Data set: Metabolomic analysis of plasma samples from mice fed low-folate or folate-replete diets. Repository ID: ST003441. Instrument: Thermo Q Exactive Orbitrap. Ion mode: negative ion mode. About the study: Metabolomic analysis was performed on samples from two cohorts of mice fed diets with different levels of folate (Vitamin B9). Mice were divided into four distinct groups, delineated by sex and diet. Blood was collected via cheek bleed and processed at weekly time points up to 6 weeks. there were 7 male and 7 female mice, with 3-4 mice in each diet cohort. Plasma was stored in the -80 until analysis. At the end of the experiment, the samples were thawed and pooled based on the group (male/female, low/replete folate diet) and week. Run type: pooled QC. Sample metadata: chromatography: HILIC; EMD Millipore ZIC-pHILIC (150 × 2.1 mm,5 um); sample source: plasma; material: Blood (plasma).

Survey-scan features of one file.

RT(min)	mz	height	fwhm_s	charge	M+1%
8.79	217.021	3.5e5	8	-	-
8.79	308.099	3.2e5	13	1	16
8.79	313.057	1.5e5	9	-	-
8.79	217.016	1.2e5	13	-	-
8.79	116.035	1.2e5	10	-	-
8.79	217.114	1.2e5	10	-	-
8.79	405.080	1.1e5	7	-	-
8.79	145.051	7.5e4	21	-	-
8.79	485.020	6.0e4	6	-	-
8.79	468.154	5.3e4	9	-	-
8.79	197.068	3.7e4	15	-	-
8.80	211.974	3.4e5	7	-	-
8.80	213.972	2.5e5	7	-	-
8.80	173.832	2.0e5	8	-	-
8.80	379.070	1.9e5	24	1	29
8.80	275.054	1.6e5	15	-	-
8.80	216.945	1.2e5	13	-	-
8.80	483.023	1.0e5	7	-	-
8.80	233.155	9.8e4	208	-	-
8.80	424.068	9.0e4	12	-	-
8.80	793.539	8.0e4	17	-	-
8.80	218.040	7.3e4	14	-	-
8.80	137.025	6.7e4	12	-	-
8.80	152.036	4.5e4	40	-	-
8.80	822.569	4.1e4	14	-	-
8.82	425.065	4.0e5	10	1	22
8.82	176.826	3.6e5	8	-	-
8.82	260.980	2.4e5	13	-	-
8.82	136.892	2.3e5	16	-	-
8.82	173.829	2.0e5	6	-	-
8.82	82.954	1.2e5	7	-	-
8.82	83.014	8.5e4	8	-	-
8.82	201.077	6.4e4	9	-	-
8.82	94.983	6.1e4	8	-	-
8.82	185.155	5.0e4	65	-	-
8.82	216.810	4.7e4	9	-	-
8.82	127.040	4.1e4	8	-	-
8.82	84.951	4.0e4	6	-	-
8.84	258.982	2.3e5	12	-	-
8.84	275.000	1.7e5	19	-	-
8.84	175.997	1.1e5	7	-	-
8.84	402.087	7.5e4	13	-	-
8.84	166.058	4.7e4	37	-	-
8.84	116.960	4.0e4	13	-	-
8.86	251.918	2.0e5	7	-	-
8.86	253.915	2.0e5	7	-	-
8.86	255.913	1.1e5	6	-	-
8.86	215.069	8.1e4	20	-	-
8.86	295.056	7.6e4	8	-	-
8.86	888.220	7.3e4	8	-	-
8.86	198.955	5.3e4	6	-	-
8.86	427.127	4.3e4	16	-	-
8.88	306.101	3.8e5	9	1	16
8.88	176.010	1.3e5	7	-	-
8.88	305.104	1.2e5	9	-	-
8.88	178.816	5.4e4	6	-	-
8.88	378.073	4.3e4	15	-	-
8.90	294.070	1.8e5	12	-	-
8.90	74.025	1.5e5	10	-	-
8.90	367.075	8.8e4	12	-	-
8.90	436.161	8.2e4	10	-	-
8.90	223.029	8.1e4	21	-	-
8.90	311.111	7.6e4	8	-	-
8.90	214.018	5.1e4	17	-	-
8.92	255.822	2.8e5	5	-	-
8.92	188.021	2.8e5	13	-	-
8.92	257.820	2.5e5	7	-	-
8.92	303.125	1.8e5	10	-	-
8.92	212.021	1.8e5	14	-	-
8.92	322.083	1.7e5	14	-	-
8.92	271.103	1.5e5	8	-	-
8.92	190.018	1.4e5	10	-	-
8.92	986.467	7.0e4	7	-	-
8.92	91.778	7.0e4	29	-	-
8.92	253.950	6.9e4	14	-	-
8.92	133.087	6.1e4	20	-	-
8.92	72.009	5.4e4	15	-	-
8.92	375.155	4.2e4	8	-	-
8.92	167.108	4.1e4	14	-	-
8.94	197.022	4.6e5	10	-	-
8.94	136.052	1.2e5	12	-	-
8.94	445.124	6.5e4	7	-	-
8.94	78.959	6.2e4	9	-	-
8.94	200.042	5.3e4	14	-	-
8.96	162.070	2.6e5	13	-	-
8.96	385.116	1.8e5	28	-	-
8.96	411.166	1.3e5	10	-	-
8.96	226.049	1.2e5	10	-	-
8.96	154.056	1.1e5	8	-	-
8.96	103.999	8.2e4	27	-	-
8.96	143.072	6.9e4	21	-	-
8.96	384.120	6.3e4	23	-	-
8.96	166.040	5.7e4	15	-	-
8.96	118.041	5.5e4	14	-	-
8.96	342.112	5.4e4	5	-	-
8.96	283.103	4.7e4	10	-	-
8.96	205.036	4.4e4	7	-	-
8.96	85.009	4.2e4	21	-	-
8.96	399.109	3.9e4	7	-	-
8.98	177.041	2.2e5	10	-	-
8.98	155.059	1.7e5	14	-	-
8.98	331.114	9.6e4	12	-	-
8.98	319.100	8.5e4	10	-	-
8.98	245.043	7.3e4	16	-	-
8.98	152.996	6.5e4	10	-	-
8.98	165.092	5.6e4	28	-	-
8.98	299.088	5.2e4	6	-	-
8.98	305.096	5.1e4	5	-	-
8.98	110.025	5.1e4	12	-	-
8.98	221.033	4.6e4	20	-	-
8.98	365.151	4.3e4	15	-	-
8.98	145.999	4.2e4	8	-	-
9.00	334.126	3.9e5	15	-	-
9.00	316.116	2.0e5	14	-	-
9.00	343.138	1.5e5	20	-	-
9.00	224.066	1.3e5	14	-	-
9.00	152.044	1.2e5	9	-	-
9.00	110.072	1.1e5	25	-	-
9.00	192.989	6.1e4	9	-	-
9.00	170.031	6.1e4	10	-	-
9.00	191.068	5.7e4	10	-	-
9.00	250.145	5.0e4	9	-	-
9.00	571.152	4.9e4	10	-	-
9.00	341.073	4.9e4	8	-	-
9.00	397.117	3.7e4	6	-	-
9.02	439.149	3.1e5	13	1	21
9.02	463.094	2.7e5	22	1	20
9.02	328.117	2.1e5	13	-	-
9.02	89.044	1.6e5	12	-	-
9.02	520.157	1.2e5	10	-	-
9.02	83.014	1.2e5	12	-	-
9.02	316.125	1.1e5	9	-	-
9.02	299.025	9.6e4	6	-	-
9.02	189.089	7.8e4	14	-	-
9.02	118.080	6.4e4	9	-	-
9.02	93.046	5.4e4	8	-	-
9.04	310.115	3.9e5	12	-	-
9.04	92.048	2.8e5	9	-	-
9.04	352.094	2.6e5	12	-	-
9.04	341.151	2.4e5	12	-	-
9.04	367.130	2.1e5	28	-	-
9.04	367.125	1.9e5	13	-	-
9.04	212.066	1.8e5	13	-	-
9.04	162.077	1.4e5	14	-	-
9.04	137.036	1.4e5	12	-	-
9.04	112.052	1.1e5	15	-	-
9.04	215.056	8.2e4	41	-	-
9.04	161.009	6.6e4	21	-	-
9.04	340.126	5.6e4	13	-	-
9.04	378.086	3.9e4	12	-	-
9.05	75.009	1.8e5	36	-	-
9.05	268.104	8.6e4	10	-	-
9.05	196.073	5.6e4	15	-	-
9.05	295.015	4.4e4	12	-	-
9.05	116.973	3.7e4	15	-	-
9.07	227.116	1.5e5	14	-	-
9.07	390.145	1.1e5	15	-	-
9.07	187.061	7.7e4	14	-	-
9.07	544.157	6.5e4	10	-	-
9.07	251.953	6.4e4	23	-	-
9.07	187.042	5.7e4	16	-	-
9.07	175.062	5.4e4	12	-	-
9.07	257.034	5.2e4	16	-	-
9.07	184.062	4.8e4	8	-	-
9.07	84.009	4.3e4	51	-	-
9.09	125.025	1.9e5	21	-	-
9.09	215.019	1.7e5	16	-	-
9.09	139.985	1.3e5	12	-	-
9.09	159.067	9.2e4	32	-	-
9.09	125.018	8.1e4	12	-	-
9.09	276.997	8.0e4	18	-	-
9.09	294.010	6.8e4	10	-	-
9.09	223.904	5.7e4	7	-	-
9.09	217.016	5.3e4	16	-	-
9.09	185.082	4.9e4	80	-	-
9.09	447.088	4.6e4	10	-	-
9.09	218.040	4.3e4	17	-	-
9.11	176.044	3.1e5	15	-	-
9.11	278.982	1.9e5	9	-	-
9.11	118.981	1.7e5	16	-	-
9.11	221.012	1.2e5	13	-	-
9.11	97.030	1.0e5	22	-	-
9.11	462.097	1.0e5	22	-	-
9.11	259.816	9.2e4	6	-	-
9.11	185.056	8.9e4	21	-	-
9.11	215.000	6.0e4	18	-	-
9.11	258.048	5.8e4	6	-	-
9.11	249.150	4.8e4	94	-	-
9.11	633.178	4.6e4	66	-	-
9.11	311.118	4.4e4	7	-	-
9.11	79.957	4.0e4	10	-	-
9.11	155.070	3.8e4	14	-	-
9.13	199.805	4.0e5	7	-	-
9.13	176.826	2.9e5	10	-	-
9.13	257.820	2.5e5	8	-	-
9.13	160.842	2.4e5	8	-	-
9.13	341.895	1.9e5	7	-	-
9.13	148.991	1.3e5	16	-	-
9.13	307.085	1.1e5	13	-	-
9.13	141.005	1.0e5	9	-	-
